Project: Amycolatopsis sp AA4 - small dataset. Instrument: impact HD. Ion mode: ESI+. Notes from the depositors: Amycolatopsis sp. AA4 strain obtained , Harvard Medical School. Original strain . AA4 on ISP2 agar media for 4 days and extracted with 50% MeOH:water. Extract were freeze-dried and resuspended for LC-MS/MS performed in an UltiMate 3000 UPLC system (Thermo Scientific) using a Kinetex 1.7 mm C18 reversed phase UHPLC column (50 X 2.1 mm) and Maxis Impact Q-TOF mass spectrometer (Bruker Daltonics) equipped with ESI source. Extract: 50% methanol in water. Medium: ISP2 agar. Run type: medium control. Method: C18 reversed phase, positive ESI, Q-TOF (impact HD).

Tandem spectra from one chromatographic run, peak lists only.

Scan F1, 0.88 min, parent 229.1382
69.0375/6.8, 70.0331/87.3, 71.0372/3.7, 72.0492/3.4, 84.0148/3.6, 84.0500/5.8, 86.0667/72.0, 87.0697/3.3, 110.0442/2.3, 116.0444/100.0, 117.0471/4.6, 129.0772/2.8, 183.0933/2.3, 229.1385/4.4

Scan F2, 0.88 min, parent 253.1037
70.0345/2.8, 84.0509/10.6, 86.0660/2.4, 103.0267/4.7, 107.0217/3.3, 110.0438/4.4, 120.0550/100.0, 121.0587/7.7, 129.0775/5.7, 131.0251/4.0, 132.0560/2.9, 144.0577/3.1, 148.0900/11.8, 149.0388/4.5, 162.0701/3.3, 166.0652/19.0, 167.0701/2.3, 175.1004/3.6

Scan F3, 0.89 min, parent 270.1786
70.0337/2.8, 84.0514/4.3, 86.0666/7.5, 98.0320/22.8, 110.0439/4.1, 112.0606/2.8, 113.0805/3.5, 129.0779/4.6, 136.0382/6.2, 138.1039/10.2, 141.0794/8.4, 166.1015/16.8, 183.1295/58.5, 184.1325/7.3, 211.1266/100.0, 212.1301/10.3, 253.1493/4.1, 270.1784/15.7

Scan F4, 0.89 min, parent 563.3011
84.0511/9.8, 86.0665/40.6, 129.0777/37.2, 130.0615/13.2, 147.0906/30.2, 216.1163/14.6, 225.1072/46.6, 234.1291/56.6, 243.1194/18.1, 312.1436/21.1, 321.1664/40.7, 322.1698/9.7, 330.1551/11.9, 434.2534/9.7, 444.2532/12.9, 545.2898/12.2, 561.2866/9.3, 563.2991/100.0

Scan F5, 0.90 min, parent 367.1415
118.0393/9.4, 130.0404/27.0, 132.0563/16.4, 144.0571/44.3, 146.0369/76.5, 156.0587/30.6, 168.0602/14.3, 170.0397/15.6, 172.0400/11.9, 183.0723/15.6, 188.0513/100.0, 189.0537/10.5, 218.0485/14.9, 229.0805/35.9, 258.0978/15.9, 276.1103/14.2, 303.1227/15.5, 332.1021/32.4

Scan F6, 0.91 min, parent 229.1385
69.0377/5.7, 70.0332/63.9, 71.0363/2.5, 72.0487/6.6, 84.0149/5.2, 84.0506/7.6, 86.0666/79.0, 87.0700/3.0, 110.0442/2.8, 116.0443/100.0, 117.0477/5.2, 120.0560/4.0, 129.0786/2.5, 138.0666/2.9, 141.0804/2.4, 183.0935/3.6, 229.1395/2.0

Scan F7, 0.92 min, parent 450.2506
112.0496/15.5, 173.1184/5.2, 175.0981/4.1, 181.1135/13.0, 217.1123/21.6, 227.1228/31.2, 228.1260/4.5, 232.1017/4.8, 271.1557/10.0, 288.1907/11.3, 295.1645/15.8, 313.1768/6.4, 330.2033/100.0, 331.2058/18.6, 337.1644/8.1, 355.1781/7.4, 414.2282/7.6, 450.2503/30.7

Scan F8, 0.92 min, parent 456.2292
84.0508/43.5, 86.0661/15.0, 110.0447/23.9, 116.0448/38.9, 120.0545/15.9, 126.0663/31.1, 129.0775/28.7, 188.0512/40.4, 210.0944/24.7, 229.1184/56.3, 229.1370/69.7, 275.1261/100.0, 276.1293/19.8, 277.1394/20.0, 294.1670/25.0, 336.1805/14.8, 372.1863/21.4, 403.1802/22.2

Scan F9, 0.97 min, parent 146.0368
65.0057/4.5, 89.0096/4.2, 90.0176/5.5, 91.0250/100.0, 92.0295/8.0, 115.0274/30.6, 116.0341/11.4, 117.0311/78.2, 118.0387/69.1, 119.0428/4.3, 127.0296/5.7, 128.0244/5.3, 142.0428/3.8, 143.0493/38.2, 144.0567/41.1

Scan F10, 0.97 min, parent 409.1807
118.0392/2.0, 144.0571/5.9, 146.0372/27.2, 147.0403/2.6, 159.0698/4.3, 166.0652/4.0, 183.0929/2.1, 187.0888/2.3, 188.0511/100.0, 189.0547/12.7, 205.0789/13.0, 212.0739/4.0, 229.1019/3.8

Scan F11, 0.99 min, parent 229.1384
69.0383/5.8, 70.0328/34.1, 72.0494/15.4, 84.0146/15.3, 84.0506/3.8, 86.0666/71.8, 87.0701/2.5, 116.0445/100.0, 117.0476/5.2, 138.0673/3.0, 183.0930/4.9

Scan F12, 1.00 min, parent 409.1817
132.0564/2.8, 132.0773/2.8, 136.0517/4.3, 141.0784/5.8, 144.0567/5.8, 146.0370/29.5, 147.0393/3.3, 159.0689/5.7, 166.0649/17.3, 183.0930/10.3, 187.0889/7.8, 188.0511/100.0, 189.0549/12.4, 199.0890/2.7, 205.0791/14.2, 212.0744/17.8, 229.1026/15.9, 230.1044/2.7

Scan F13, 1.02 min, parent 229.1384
69.0380/4.2, 70.0333/35.3, 71.0358/2.5, 72.0494/12.5, 84.0141/14.5, 84.0511/3.7, 86.0667/66.5, 87.0694/3.8, 110.0447/2.6, 116.0445/100.0, 117.0481/5.5, 141.0773/2.5

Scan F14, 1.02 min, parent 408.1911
86.0671/7.2, 109.9967/8.2, 129.0779/7.1, 132.0779/7.0, 141.0792/19.1, 146.0370/28.2, 155.0949/7.0, 159.0687/7.1, 166.0649/34.0, 167.0684/9.1, 183.0936/22.6, 187.0877/19.0, 188.0514/100.0, 189.0557/9.9, 200.1188/7.1, 205.0806/10.3, 212.0748/30.1, 229.1028/36.2

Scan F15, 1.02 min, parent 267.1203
70.0339/2.6, 74.0287/13.8, 84.0506/6.1, 91.0239/2.4, 103.0268/5.4, 110.0433/3.3, 120.0552/100.0, 121.0578/8.2, 129.0773/4.7, 136.0370/11.7, 141.0779/2.1, 146.0382/6.6, 158.0751/4.5, 166.0652/16.8, 167.0690/2.1, 175.0985/3.4, 183.1317/4.3, 188.0524/4.3

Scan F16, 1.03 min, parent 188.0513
84.0508/2.5, 91.0251/22.4, 115.0280/40.3, 116.0337/8.4, 117.0321/16.1, 118.0393/100.0, 119.0426/8.1, 127.0285/2.2, 142.0417/21.8, 143.0494/67.3, 144.0565/21.9, 145.0616/2.2, 146.0370/26.2, 147.0390/3.0, 155.0383/5.2, 170.0386/8.5

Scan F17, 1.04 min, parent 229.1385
69.0383/3.9, 70.0332/32.2, 72.0492/3.0, 84.0147/7.1, 84.0505/5.5, 86.0666/55.2, 87.0695/2.5, 116.0443/100.0, 117.0468/4.4

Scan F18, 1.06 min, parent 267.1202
74.0286/12.9, 84.0159/3.5, 84.0507/10.9, 98.9493/3.7, 103.0263/11.6, 107.0214/3.4, 110.0427/4.7, 120.0550/100.0, 121.0585/6.6, 129.0782/4.5, 131.0269/4.4, 136.0386/14.5, 146.0360/3.7, 149.0362/3.3, 158.0709/3.0, 166.0649/22.7, 175.0986/5.4, 176.0875/3.9

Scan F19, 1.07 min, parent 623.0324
287.9371/3.9, 289.9311/3.8, 291.9265/4.4, 331.9424/6.6, 351.9482/4.5, 393.9624/15.7, 395.9627/4.1, 413.9700/10.6, 415.9704/10.3, 455.9837/13.6, 457.9799/5.5, 475.9876/13.6, 477.9839/30.9, 478.9853/4.0, 540.0045/90.9, 541.0081/7.8, 558.0135/25.5, 623.0313/100.0

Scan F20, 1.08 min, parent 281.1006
84.0511/4.9, 86.0666/4.1, 88.0103/4.4, 91.0255/10.9, 103.0280/6.7, 110.0441/7.1, 120.0549/100.0, 121.0578/5.9, 129.0779/11.1, 131.0247/5.3, 136.0509/13.9, 157.0428/3.6, 166.0643/13.9, 172.0520/6.5, 175.0661/14.2, 175.0967/4.0, 182.0376/7.1, 200.0529/16.1

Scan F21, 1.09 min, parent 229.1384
69.0382/2.2, 70.0331/32.2, 84.0148/2.0, 84.0504/2.4, 86.0666/50.7, 116.0442/100.0, 117.0469/3.9

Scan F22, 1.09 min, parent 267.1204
70.0318/3.1, 74.0288/10.1, 84.0505/10.0, 86.0664/4.7, 91.0258/4.8, 98.0321/3.8, 98.9464/4.2, 103.0271/7.0, 120.0551/100.0, 121.0572/4.8, 129.0768/5.5, 130.0416/3.5, 136.0387/12.3, 158.0766/5.5, 166.0649/14.1, 175.0973/4.4, 183.1317/3.6, 211.1254/8.2

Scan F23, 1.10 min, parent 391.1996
84.0507/9.8, 86.0671/7.8, 110.0438/7.4, 129.0778/25.7, 150.0674/10.4, 164.0855/14.1, 194.0974/7.5, 212.1114/14.5, 216.1062/10.8, 230.1231/100.0, 231.1257/11.9, 242.0875/7.4, 248.1322/6.4, 307.1538/24.6, 309.1696/26.1, 355.1763/23.0, 357.1932/6.9, 373.1859/7.4

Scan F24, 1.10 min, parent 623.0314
289.9300/6.5, 331.9461/6.4, 351.9525/8.2, 373.9602/3.8, 393.9631/18.2, 413.9716/10.9, 415.9662/10.1, 455.9807/14.5, 457.9804/5.8, 475.9879/16.1, 477.9836/28.7, 540.0041/84.5, 541.0067/7.9, 558.0144/28.6, 623.0312/100.0

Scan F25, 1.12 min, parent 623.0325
289.9306/4.4, 331.9441/7.6, 351.9499/6.7, 393.9645/17.2, 395.9628/4.9, 413.9732/10.7, 415.9654/12.1, 455.9859/13.4, 457.9778/5.1, 475.9915/14.0, 477.9855/30.6, 540.0043/88.3, 541.0062/7.3, 558.0148/29.5, 623.0318/100.0

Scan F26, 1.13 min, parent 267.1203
70.0329/5.3, 74.0283/8.8, 84.0141/7.2, 84.0507/13.9, 86.0658/6.9, 98.9469/7.3, 103.0256/8.3, 110.0442/5.4, 120.0554/100.0, 121.0574/7.2, 129.0772/27.3, 136.0385/17.1, 156.0576/5.7, 166.0669/40.0, 167.0706/6.4, 183.1291/8.0, 211.1282/13.9, 221.1113/6.4

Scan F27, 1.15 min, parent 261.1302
84.0145/100.0, 84.0510/29.9, 86.0670/88.6, 95.0316/10.8, 102.0287/9.3, 110.0432/21.9, 129.0779/12.1, 130.0262/14.3, 130.0392/16.1, 132.0573/39.7, 132.0770/30.5, 136.0543/13.5, 142.0275/24.7, 144.0567/53.4, 145.0587/10.4, 159.0691/54.4, 169.0627/14.4, 198.0934/46.9

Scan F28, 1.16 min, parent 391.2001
84.0501/5.9, 86.0670/8.7, 116.0443/8.3, 129.0780/17.5, 150.0684/9.1, 164.0852/14.1, 194.0992/6.3, 212.1117/21.2, 213.1158/5.8, 216.1048/9.3, 229.1394/6.3, 230.1224/100.0, 231.1255/8.4, 307.1541/28.3, 309.1696/29.8, 355.1760/23.7, 357.1933/5.8, 373.1897/7.0

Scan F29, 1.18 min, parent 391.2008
86.0675/6.8, 116.0436/11.7, 128.0808/5.2, 129.0774/8.6, 150.0697/8.4, 164.0857/12.5, 212.1097/18.1, 216.1063/6.3, 230.1227/100.0, 231.1248/13.2, 248.1349/7.2, 307.1536/24.0, 308.1570/6.3, 309.1692/24.0, 310.1719/5.3, 355.1761/23.8, 356.1838/5.5, 373.1874/6.0

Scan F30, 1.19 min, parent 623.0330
289.9320/5.0, 311.9381/4.9, 331.9436/9.0, 351.9529/4.2, 353.9467/4.7, 393.9622/18.1, 395.9597/5.6, 413.9691/11.8, 415.9668/9.9, 455.9816/14.3, 457.9760/4.6, 475.9898/20.5, 477.9857/29.7, 540.0035/89.4, 541.0081/7.5, 558.0131/29.3, 623.0316/100.0

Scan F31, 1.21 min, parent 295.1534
84.0145/3.6, 86.0666/10.0, 110.0449/7.1, 119.0081/2.7, 119.0230/3.8, 120.0545/4.5, 123.0190/3.8, 136.0384/100.0, 137.0535/2.7, 147.0201/2.9, 165.0330/10.8

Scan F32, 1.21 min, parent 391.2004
84.0501/9.5, 86.0660/7.7, 110.0446/5.5, 116.0453/10.2, 128.0826/5.3, 129.0779/9.2, 136.0515/6.0, 150.0673/5.7, 164.0850/11.2, 212.1102/19.6, 216.1052/6.0, 230.1225/100.0, 231.1259/10.6, 248.1332/7.5, 307.1532/30.7, 309.1704/17.7, 355.1774/29.5, 373.1914/9.0

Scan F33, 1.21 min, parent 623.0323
289.9330/7.1, 331.9435/12.5, 351.9508/6.2, 393.9631/20.2, 413.9716/9.8, 415.9671/11.9, 455.9830/18.5, 457.9838/6.0, 475.9904/18.6, 477.9842/35.0, 540.0031/88.9, 541.0063/11.7, 558.0144/29.5, 623.0318/100.0

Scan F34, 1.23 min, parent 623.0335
289.9301/4.2, 331.9455/9.0, 351.9526/5.6, 353.9465/3.8, 393.9639/18.6, 413.9705/9.6, 415.9643/9.6, 455.9830/17.4, 457.9767/5.1, 475.9878/19.1, 477.9845/31.3, 540.0037/78.6, 541.0078/6.0, 558.0139/26.4, 623.0316/100.0

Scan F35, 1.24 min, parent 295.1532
84.0148/9.7, 84.0496/5.7, 86.0668/9.7, 91.0276/2.5, 110.0439/9.7, 119.0247/8.7, 120.0558/4.2, 123.0190/10.2, 129.0771/9.0, 136.0386/100.0, 137.0553/4.4, 147.0213/6.4, 165.0338/18.3, 166.0378/5.4, 182.0612/8.3, 186.0758/2.5, 202.0664/3.1, 247.0940/2.8

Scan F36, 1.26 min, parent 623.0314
331.9438/6.6, 351.9494/5.6, 353.9462/4.8, 393.9640/17.4, 413.9699/9.9, 415.9654/11.5, 455.9822/13.1, 457.9768/4.0, 475.9906/18.4, 477.9852/30.3, 478.9797/4.2, 540.0029/84.5, 541.0057/9.1, 558.0131/24.8, 623.0320/100.0

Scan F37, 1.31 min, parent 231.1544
69.0383/2.2, 70.0333/42.6, 72.0491/100.0, 73.0532/4.1, 84.0500/5.0, 85.0108/6.2, 86.0667/55.2, 87.0712/3.9, 110.0437/3.3, 113.0089/4.2, 113.0808/14.0, 116.0446/90.9, 117.0492/3.4, 129.0777/4.0, 130.0396/3.1, 132.0770/9.0, 139.0618/2.9, 141.0784/17.3

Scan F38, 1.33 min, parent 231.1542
69.0383/4.2, 70.0333/42.3, 71.0353/4.1, 72.0492/100.0, 74.0287/2.9, 84.0515/12.1, 85.0089/14.8, 86.0666/65.1, 96.0514/3.0, 113.0086/5.3, 113.0807/21.0, 116.0443/80.2, 117.0486/4.7, 132.0771/5.3, 139.0660/4.1, 141.0791/24.5, 142.0807/2.9, 211.0905/3.9

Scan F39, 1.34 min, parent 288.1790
84.0508/67.6, 86.0659/34.4, 104.0392/8.6, 105.0084/8.9, 107.0232/8.6, 110.0436/13.4, 116.0446/16.2, 129.0779/100.0, 130.0598/12.6, 132.0771/11.4, 139.0644/13.2, 141.0784/11.4, 144.0788/8.2, 156.0558/7.3, 157.0744/13.1, 175.0971/15.2, 183.0944/10.1, 226.1273/7.2

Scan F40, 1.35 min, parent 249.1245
84.0134/8.5, 84.0497/22.9, 102.0253/7.7, 110.0444/100.0, 111.0436/9.6, 116.0473/8.8, 120.0536/16.6, 129.0775/17.7, 140.0539/9.1, 148.0627/8.8, 156.0535/12.0, 158.0381/8.2, 166.0411/8.1, 176.0616/18.0, 207.0057/8.5, 221.0861/33.5, 223.1400/15.4, 239.0972/9.1

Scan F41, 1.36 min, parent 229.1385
70.0331/50.4, 72.0494/27.5, 84.0501/11.3, 85.0095/22.1, 86.0665/53.9, 96.0520/10.8, 113.0085/10.3, 113.0807/27.5, 116.0445/100.0, 117.0464/2.7, 121.0517/2.9, 124.0496/3.7, 129.0766/2.7, 132.0759/2.9, 139.0612/2.5, 141.0786/58.0, 169.0766/2.4, 211.0912/10.5

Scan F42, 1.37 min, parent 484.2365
70.0334/6.1, 112.0536/8.5, 129.0770/15.6, 215.1010/7.7, 217.1111/9.7, 232.1032/7.0, 261.1095/45.7, 261.1579/6.0, 305.1454/12.9, 306.1547/6.9, 322.1744/7.8, 329.1506/13.0, 337.1632/6.7, 347.1632/9.9, 364.1883/100.0, 365.1938/14.3, 448.2128/6.4, 484.2342/23.4

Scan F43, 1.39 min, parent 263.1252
70.0331/100.0, 71.0342/3.3, 72.0491/4.7, 84.0509/14.0, 86.0672/11.8, 93.0161/4.5, 98.0329/3.2, 110.0447/19.8, 120.0547/23.4, 129.0773/5.8, 130.0392/4.5, 136.0517/3.7, 146.0357/5.8, 158.0719/3.8, 159.0708/4.2, 170.0513/3.6, 188.0442/5.2, 197.1090/3.4

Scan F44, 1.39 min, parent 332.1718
72.0487/56.6, 84.0516/6.8, 86.0676/9.1, 110.0443/12.0, 118.0606/23.6, 127.0613/18.0, 129.0779/15.3, 136.0520/8.4, 141.0778/8.9, 142.0635/14.6, 143.0936/6.8, 152.0484/29.7, 169.0760/27.7, 173.0721/19.3, 187.0883/100.0, 198.0558/20.2, 215.0854/25.1, 233.0971/30.2

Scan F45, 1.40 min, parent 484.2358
70.0333/8.1, 112.0505/9.0, 129.0776/24.8, 199.0966/9.0, 215.1021/19.1, 217.1123/20.0, 226.1028/6.9, 261.1085/40.4, 262.1139/10.7, 305.1421/15.2, 322.1755/11.1, 329.1507/17.7, 337.1626/10.8, 347.1570/7.1, 364.1897/100.0, 365.1917/25.7, 448.2118/8.2, 484.2356/34.6

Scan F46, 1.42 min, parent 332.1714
72.0491/60.7, 84.0503/11.3, 88.0092/7.7, 110.0451/8.5, 118.0606/18.9, 127.0621/16.5, 129.0750/6.1, 142.0622/13.5, 152.0489/32.7, 169.0767/34.4, 170.0594/9.5, 173.0723/18.4, 187.0883/100.0, 188.0937/7.1, 198.0573/30.2, 215.0851/21.5, 216.0865/6.1, 233.0975/43.1

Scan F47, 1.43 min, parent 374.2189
72.0486/8.1, 84.0150/8.7, 84.0508/20.8, 86.0666/100.0, 87.0699/9.9, 110.0412/13.6, 112.0590/10.2, 129.0771/58.0, 130.0259/10.8, 130.0606/8.1, 132.0558/8.0, 136.0514/14.4, 141.0771/11.3, 148.0369/19.8, 175.0984/9.5, 199.1612/45.0, 231.1186/10.9, 261.1278/19.1

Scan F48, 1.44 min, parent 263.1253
70.0333/100.0, 71.0359/6.1, 83.0305/2.3, 84.0143/5.3, 84.0509/10.5, 86.0664/4.4, 91.0252/3.9, 98.0281/2.9, 98.9471/2.4, 103.0259/3.4, 110.0449/9.6, 120.0555/19.5, 124.0858/2.6, 129.0785/8.3, 144.0561/2.7, 146.0351/3.1, 159.0708/3.2, 263.1261/3.9

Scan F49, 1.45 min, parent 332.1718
72.0491/56.8, 84.0509/13.6, 86.0658/8.9, 88.0097/15.2, 110.0441/10.6, 118.0609/31.6, 127.0623/16.2, 129.0767/14.6, 142.0608/14.3, 152.0489/28.6, 169.0753/36.3, 173.0711/22.1, 174.0920/8.1, 187.0884/100.0, 188.0938/9.5, 198.0590/35.2, 215.0854/31.3, 233.0971/38.0

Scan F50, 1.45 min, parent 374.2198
84.0517/10.5, 86.0668/100.0, 87.0706/3.8, 88.0114/3.4, 110.0437/7.6, 112.0600/4.1, 129.0776/14.1, 130.0240/7.4, 136.0519/6.5, 143.0953/5.7, 148.0382/12.6, 157.0757/3.4, 185.0790/3.5, 199.1626/42.3, 217.0890/5.1, 230.1201/8.3, 232.1351/3.6, 261.1304/17.5

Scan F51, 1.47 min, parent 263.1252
70.0332/100.0, 71.0381/7.4, 72.0494/9.1, 83.0312/5.5, 84.0507/20.2, 86.0669/13.5, 98.9460/8.7, 103.0262/7.3, 110.0435/27.7, 111.0493/3.9, 120.0553/25.9, 129.0791/9.0, 136.0542/5.7, 166.0650/10.9, 175.1019/4.7, 188.0495/3.8, 191.1010/3.8, 263.1266/8.1

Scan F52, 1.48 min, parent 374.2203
84.0157/5.1, 84.0503/11.3, 86.0671/100.0, 110.0460/5.1, 129.0789/15.8, 130.0249/8.2, 130.0621/5.9, 136.0494/8.7, 143.0945/6.1, 148.0381/19.4, 199.1620/45.5, 200.1667/7.2, 201.1054/4.8, 203.0835/12.0, 215.1202/5.4, 227.1574/7.5, 230.1245/7.1, 261.1299/14.3

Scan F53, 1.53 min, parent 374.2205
70.0327/11.7, 84.0140/22.4, 84.0512/27.4, 86.0666/100.0, 110.0453/26.0, 116.0470/11.1, 120.0557/13.2, 128.0832/12.1, 129.0787/25.5, 130.0627/10.9, 136.0515/19.1, 148.0382/21.1, 167.0606/12.3, 199.1631/47.5, 203.0807/10.8, 226.1073/11.4, 230.1236/12.2, 261.1285/16.3

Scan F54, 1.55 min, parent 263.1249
70.0339/20.0, 72.0495/9.9, 84.0504/13.1, 98.9461/10.8, 107.0223/28.3, 108.0229/10.9, 110.0462/25.3, 120.0551/8.7, 129.0770/23.9, 136.0529/42.8, 142.0406/19.9, 144.0577/9.2, 145.0525/13.6, 146.0355/8.4, 155.0582/19.6, 170.0387/100.0, 188.0498/21.7, 209.1110/8.8

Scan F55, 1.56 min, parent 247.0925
70.0333/5.1, 84.0513/12.2, 110.0446/9.6, 120.0560/7.4, 129.0455/27.7, 129.0762/9.5, 130.0416/12.8, 132.0555/7.7, 138.0132/4.9, 144.0581/11.2, 146.0377/11.3, 156.0582/100.0, 157.0615/6.6, 160.0536/7.5, 170.0363/8.2, 174.0702/15.1, 184.0235/5.2, 184.0558/6.3

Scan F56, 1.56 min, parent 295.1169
84.0146/13.6, 84.0516/16.3, 86.0676/8.5, 103.0266/11.6, 107.0222/4.7, 110.0439/5.0, 120.0547/100.0, 121.0579/6.7, 129.0775/8.0, 130.0248/6.6, 131.0246/6.5, 136.0505/11.5, 149.0393/4.2, 156.0550/4.5, 166.0651/13.3, 183.0929/4.3, 186.0695/9.9, 232.0800/8.2

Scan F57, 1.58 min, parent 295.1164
84.0140/16.8, 84.0510/9.0, 86.0669/8.6, 102.0268/4.2, 103.0268/6.7, 107.0222/4.8, 110.0449/6.6, 120.0552/100.0, 129.0777/7.9, 130.0267/4.2, 131.0247/7.3, 136.0508/16.2, 166.0652/14.0, 167.0694/4.1, 175.1006/4.4, 186.0705/11.6, 232.0821/6.4, 278.0883/3.7

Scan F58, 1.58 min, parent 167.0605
70.0326/5.3, 79.0234/4.2, 80.0171/6.2, 84.0514/2.5, 84.9304/26.8, 94.0342/6.2, 103.0264/22.4, 106.0387/2.7, 107.0322/13.9, 108.0408/47.6, 118.0379/3.2, 120.0548/16.8, 121.0506/100.0, 122.0577/62.5, 123.0650/3.6, 130.0389/2.5, 149.0476/8.5, 167.0609/13.7

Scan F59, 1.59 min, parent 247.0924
84.0518/14.4, 86.0674/10.8, 110.0440/13.9, 120.0536/7.3, 129.0439/23.9, 129.0788/8.9, 130.0415/14.1, 132.0544/13.5, 144.0571/21.9, 146.0352/15.4, 155.0470/7.8, 156.0576/100.0, 157.0637/16.2, 158.0065/10.5, 158.0655/7.5, 170.0385/18.4, 174.0695/9.3, 184.0555/11.7

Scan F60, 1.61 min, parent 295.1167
84.0141/21.4, 84.0504/5.3, 86.0667/3.8, 91.0245/5.7, 103.0266/9.3, 107.0220/5.4, 110.0445/5.1, 119.0232/8.7, 120.0549/100.0, 121.0584/6.3, 129.0785/3.5, 130.0251/5.8, 131.0255/6.0, 136.0518/32.8, 166.0645/11.1, 175.1001/3.4, 186.0708/12.0, 232.0803/10.5

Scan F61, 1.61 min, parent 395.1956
74.0282/25.0, 86.0668/48.6, 116.0438/84.9, 128.0816/100.0, 129.0768/35.7, 132.0776/52.8, 150.0675/49.4, 187.1246/56.0, 198.0937/27.1, 211.1265/28.4, 216.1048/69.3, 230.1239/32.5, 233.1334/58.7, 257.1353/32.4, 275.1466/51.4, 309.1690/76.8, 311.1486/25.8, 339.1808/25.6

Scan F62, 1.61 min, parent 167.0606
77.0067/3.6, 81.0234/4.0, 84.9302/21.2, 91.0271/5.9, 93.0405/3.9, 103.0265/22.7, 104.0292/4.2, 107.0317/10.1, 108.0407/27.1, 109.0503/5.5, 120.0546/32.0, 121.0508/100.0, 122.0575/39.9, 123.0610/8.5, 149.0496/6.4, 167.0623/15.0

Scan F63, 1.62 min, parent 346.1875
70.0320/14.5, 72.0490/52.5, 84.0130/14.3, 84.0496/30.8, 86.0668/27.4, 102.0271/38.1, 118.0609/46.5, 120.0548/14.1, 129.0787/30.2, 130.0623/11.9, 141.0781/13.0, 166.0665/12.1, 183.0927/100.0, 187.0878/36.6, 201.1048/67.0, 229.1022/89.6, 230.1086/12.4, 233.0958/19.3

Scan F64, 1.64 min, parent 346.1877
70.0335/9.1, 72.0495/27.0, 84.0142/15.6, 84.0512/7.6, 86.0665/22.3, 102.0275/37.7, 110.0440/11.5, 118.0610/32.9, 129.0400/8.4, 129.0768/22.3, 168.0795/9.0, 183.0931/100.0, 184.0945/13.8, 187.0876/15.1, 201.1049/78.9, 229.1020/78.4, 230.1054/16.0, 233.0997/8.9

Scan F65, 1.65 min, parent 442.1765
110.0432/11.0, 120.0558/36.5, 129.0769/13.8, 166.0664/25.6, 173.0718/10.7, 175.0660/44.2, 200.0520/100.0, 201.0559/11.2, 215.1187/12.6, 217.0798/47.8, 221.0755/44.0, 231.0815/20.9, 245.0786/12.1, 246.0607/70.9, 247.0660/13.9, 263.0882/73.5, 264.0919/15.4, 305.1023/17.1

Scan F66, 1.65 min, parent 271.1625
70.0337/27.1, 84.0501/38.8, 110.0444/15.6, 112.0598/84.5, 120.0559/13.0, 129.0773/16.3, 136.0514/11.4, 139.0998/10.2, 140.0592/15.7, 158.0687/13.4, 167.0955/14.0, 168.0807/16.8, 174.0665/25.5, 193.0860/12.6, 225.1536/28.5, 228.1540/44.8, 254.1327/18.1, 271.1621/100.0

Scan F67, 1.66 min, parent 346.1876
70.0337/8.8, 72.0494/59.9, 84.0138/24.4, 84.0507/13.0, 86.0662/34.0, 102.0272/29.1, 110.0443/17.2, 116.0477/6.7, 118.0611/22.0, 129.0779/12.3, 156.0806/8.5, 183.0925/100.0, 187.0872/8.7, 201.1047/65.2, 202.1076/6.3, 211.0892/8.3, 229.1031/76.5, 335.0806/7.8

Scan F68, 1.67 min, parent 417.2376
70.0327/11.5, 102.0282/16.2, 112.0609/26.2, 115.0607/15.9, 116.0447/18.5, 129.0761/13.8, 130.0262/13.5, 140.0594/11.2, 158.0695/20.3, 175.0986/25.4, 203.0852/14.4, 215.1212/18.6, 227.0983/12.9, 271.1649/24.9, 286.1364/21.1, 304.1501/100.0, 305.1523/19.0, 417.2388/71.9

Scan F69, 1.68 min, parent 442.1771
84.0498/14.6, 86.0672/22.2, 110.0431/19.1, 120.0554/23.2, 129.0411/13.8, 129.0767/22.6, 136.0512/14.8, 166.0645/46.6, 175.0660/29.3, 200.0520/100.0, 201.0556/24.0, 215.1195/13.3, 217.0802/39.4, 221.0747/38.5, 245.0815/13.7, 246.0609/58.3, 263.0872/54.2, 322.1347/14.8

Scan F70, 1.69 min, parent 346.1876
72.0489/38.8, 84.0154/22.3, 84.0514/16.4, 86.0665/48.9, 102.0270/41.5, 110.0435/10.6, 118.0600/19.6, 129.0776/19.9, 155.0964/13.3, 183.0925/100.0, 184.0961/11.0, 187.0908/11.3, 199.1621/13.9, 201.1048/62.2, 229.1021/82.9, 299.0587/13.2, 317.0738/14.7, 335.0825/17.0

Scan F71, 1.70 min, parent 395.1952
86.0668/17.0, 100.0844/6.2, 116.0439/9.7, 120.0542/16.6, 128.0823/100.0, 129.0815/12.5, 150.0699/6.5, 156.0471/7.5, 164.0851/7.2, 198.0925/6.5, 212.1133/7.3, 216.1055/10.3, 230.1211/26.8, 231.1255/10.2, 233.1337/12.1, 275.1466/18.7, 309.1693/9.4, 311.1471/12.4

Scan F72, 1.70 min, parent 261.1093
70.0331/21.3, 84.0514/10.4, 91.0258/12.4, 98.0315/15.5, 107.0221/81.7, 108.0266/6.3, 113.0440/18.5, 119.0224/18.0, 120.0561/6.4, 129.0765/7.6, 136.0519/100.0, 137.0554/6.2, 146.0392/9.5, 154.0513/48.1, 155.0590/28.4, 188.0526/7.8, 188.0856/9.3, 261.1082/17.4

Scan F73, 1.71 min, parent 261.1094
70.0337/17.0, 84.0508/9.8, 91.0255/13.1, 98.0321/23.2, 107.0220/100.0, 110.0436/7.4, 113.0443/13.6, 119.0230/14.2, 120.0537/6.2, 136.0518/98.8, 137.0533/6.6, 146.0362/11.9, 154.0510/48.2, 155.0594/28.7, 170.0396/10.5, 188.0503/13.3, 188.0849/7.4, 261.1088/9.0

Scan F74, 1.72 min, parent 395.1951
86.0663/13.8, 110.0444/17.8, 116.0449/22.8, 120.0555/50.8, 128.0823/100.0, 129.0801/18.0, 132.0774/13.6, 136.0510/10.1, 150.0678/10.2, 187.0896/12.7, 216.1053/9.1, 219.1346/9.4, 230.1237/32.0, 231.1254/16.5, 233.1349/14.4, 257.1364/12.3, 275.1479/20.8, 309.1673/14.9
